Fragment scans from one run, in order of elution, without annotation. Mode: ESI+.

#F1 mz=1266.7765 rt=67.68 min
# Ion m/z	norm. int.
661.4583	1000
429.3479	821
325.2410	818
664.6244	667
561.4396	606
677.3519	521
1248.8545	519
533.5582	470
663.6382	434
638.6560	416

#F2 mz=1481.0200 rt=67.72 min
# Ion m/z	norm. int.
274.9675	1000
603.5308	534
604.5338	481
256.9571	106
265.2507	96
95.0851	52
275.9709	48
176.9914	41
121.1004	39
97.1007	34

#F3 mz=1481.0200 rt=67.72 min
# Ion m/z	norm. int.
877.6130	1000
878.5785	904
603.6005	444
604.6204	307
876.9911	71
859.6691	45
860.6237	38
879.6042	35
905.6873	28
850.5673	28

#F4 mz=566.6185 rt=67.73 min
# Ion m/z	norm. int.
300.3231	1000
549.6580	734
370.4164	331
548.7302	324
282.3230	260
520.6611	133
267.2702	125
310.3338	88
309.3587	84
281.2981	78

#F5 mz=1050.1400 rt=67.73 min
# Ion m/z	norm. int.
525.5773	1000
526.5806	491
524.5736	486
268.2983	103
296.3294	101
297.3329	78
269.3015	77
507.5656	57
490.3052	53
462.2737	46

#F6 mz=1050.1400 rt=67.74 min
# Ion m/z	norm. int.
525.6530	1000
524.6988	529
526.6290	513
490.3831	69
462.3023	43
491.3839	34
463.2929	24

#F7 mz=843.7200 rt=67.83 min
# Ion m/z	norm. int.
184.0475	1000
658.6309	565
825.8767	530
185.0666	65
524.5282	64
825.2708	64
523.5895	53
702.8070	46
392.3484	39
826.7234	34

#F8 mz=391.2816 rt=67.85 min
# Ion m/z	norm. int.
279.1268	1000
148.9889	852
113.1028	319
261.0164	214
167.0099	173
71.0974	133
373.3349	64

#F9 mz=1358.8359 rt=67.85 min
# Ion m/z	norm. int.
429.3608	1000
325.2171	931
1108.8319	827
534.4578	730
770.4254	712
1186.9015	693
757.7532	649
457.3439	591
900.6548	562
756.5213	559

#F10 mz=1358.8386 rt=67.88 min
# Ion m/z	norm. int.
1107.8636	1000
325.1364	814
1029.7849	690
429.2901	654
457.3094	647
637.4719	569
769.4845	465
533.5034	432
899.6274	416
1185.8882	384

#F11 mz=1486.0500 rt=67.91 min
# Ion m/z	norm. int.
883.6022	1000
882.6920	686
601.6522	648
899.5322	573
885.8140	542
881.6914	518
1469.2941	357
875.6470	335
1468.4868	334
615.3163	315

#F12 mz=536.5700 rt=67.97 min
# Ion m/z	norm. int.
519.0494	1000
503.1395	290
281.0348	184
519.8618	95

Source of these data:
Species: Homo sapiens
MS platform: LTQ Orbitrap Velos
Preparation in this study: MPLEx chloroform/methanol extraction of cells; lipid (organic) phase dried and analysed by reversed-phase LC-MS/MS on LTQ Orbitrap Velos, positive mode, HSS T3 column.
Sample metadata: material: primary human airway epithelial cells; extract: MPLEx chloroform/methanol, lipid phase; method: lipidomics, positive mode, LC-MS/MS, LTQ Orbitrap Velos; treatment: icMERS-CoV infection; time: 48 h
Project: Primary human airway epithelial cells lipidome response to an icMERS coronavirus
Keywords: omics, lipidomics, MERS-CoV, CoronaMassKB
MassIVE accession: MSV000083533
